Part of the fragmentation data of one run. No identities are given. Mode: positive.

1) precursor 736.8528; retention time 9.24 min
vs (60-100%):
226.9538
s (25-60%):
90.9745 120.9963 284.8453 362.9103 363.9290 430.9139 454.2613 463.8773 540.6714 563.3165 634.8561 634.8945 669.5742 693.4007 702.8473 710.7843 711.0901 733.2269 733.4738 733.6185 733.9384
m (5-25%):
158.9594 205.7881 357.2697 498.7375 549.3601 575.3024 639.1057 711.1273

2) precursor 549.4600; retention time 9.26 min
vs (60-100%):
549.4645
s (25-60%):
184.8937 314.3458 508.5056 519.8467 543.2196 546.6857 546.8346 547.3842 547.5003 547.8589
m (5-25%):
189.2081 226.9513 277.2082 280.8987 323.1901 340.9933 450.8571 454.1086 466.2121 489.3194 510.2260 511.2897 537.8520 546.3367 546.4390 547.3140

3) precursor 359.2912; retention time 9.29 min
vs (60-100%):
226.9508
s (25-60%):
158.9606 159.0519 289.9879 321.2328 357.2288 357.3454 359.2943
m (5-25%):
202.8353 292.3482 334.8801

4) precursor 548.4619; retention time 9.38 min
vs (60-100%):
298.3542 545.3837 548.4645
s (25-60%):
226.9484 362.9199 394.1985 415.3025 430.9120 450.8574 460.4802 463.2090 481.2698 517.7435 517.9881 545.3491 545.4791 546.2532 546.3556 546.4067 546.4607 546.5045 546.7883 546.8628
m (5-25%):
277.1984 390.7366 412.8401 415.4039 479.0107 515.7076 522.6688

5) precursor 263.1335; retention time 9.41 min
vs (60-100%):
261.1341
s (25-60%):
194.0157 219.8597 252.8586

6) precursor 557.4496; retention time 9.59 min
vs (60-100%):
557.4553
s (25-60%):
233.1186 420.8861 422.8935 547.5383 554.3542 555.4091
m (5-25%):
216.9274 217.8429 226.9666 228.7662 230.9176 235.1407 294.9436 329.2404 352.9046 409.1525 554.3026 554.8651 555.3481 555.5450

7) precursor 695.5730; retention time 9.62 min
vs (60-100%):
695.5803
s (25-60%):
362.9268 671.7657 673.4329 693.5596
m (5-25%):
109.0989 158.9667 159.0470 211.8018 226.9550 309.2749 313.2850 352.7477 386.0733 430.9042 503.5636 535.3217 549.0064 624.8173 625.2850 648.7479 671.4459 673.8100 676.1628 677.5297 692.1287 692.4581 692.5007 693.3787

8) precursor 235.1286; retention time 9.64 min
vs (60-100%):
235.1323
s (25-60%):
121.0336
m (5-25%):
151.8707 175.0740 179.0625 212.0131

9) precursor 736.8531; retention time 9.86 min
vs (60-100%):
226.9505
s (25-60%):
430.9054 498.9047 698.9855
m (5-25%):
83.9639 158.9652 161.0133 227.9542 229.0252 261.0739 294.9446 295.9357 303.6826 362.9250 384.7798 468.8982 483.3770 498.8715 523.3110 634.8939 635.8749 691.1445 698.4577 699.4901 699.7523 699.9976 702.8643 711.1175 732.5847 733.6143 735.1638

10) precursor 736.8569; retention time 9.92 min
vs (60-100%):
226.9519
s (25-60%):
158.9659 362.9258 430.9142
m (5-25%):
125.0560 227.9545 246.9031 255.9793 298.9151 352.3478 429.2861 432.9268 437.3442 448.2877 498.9011 499.9211 566.8881 567.8943 568.9145 574.7065 625.6034 634.8892 635.8451 669.1766 677.2964 698.4945 698.9891 702.8632 703.8649 704.2029 704.8051 709.4731 719.4426

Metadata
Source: Homo sapiens
Instrument: maXis
Study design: Skin swab samples were collected from 17 facial spots of one volunteer every day for 10 days to map the skin surface chemistry over time. Beauty products used by the subject were also analysed to relate skin molecules to product exposure.
Preparation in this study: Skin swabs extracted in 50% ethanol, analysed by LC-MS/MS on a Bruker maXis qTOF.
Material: facial skin swab
Time: day 10
Data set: 3D molecular analysis of skin surface Time Course -man-Face. MS/MS Data
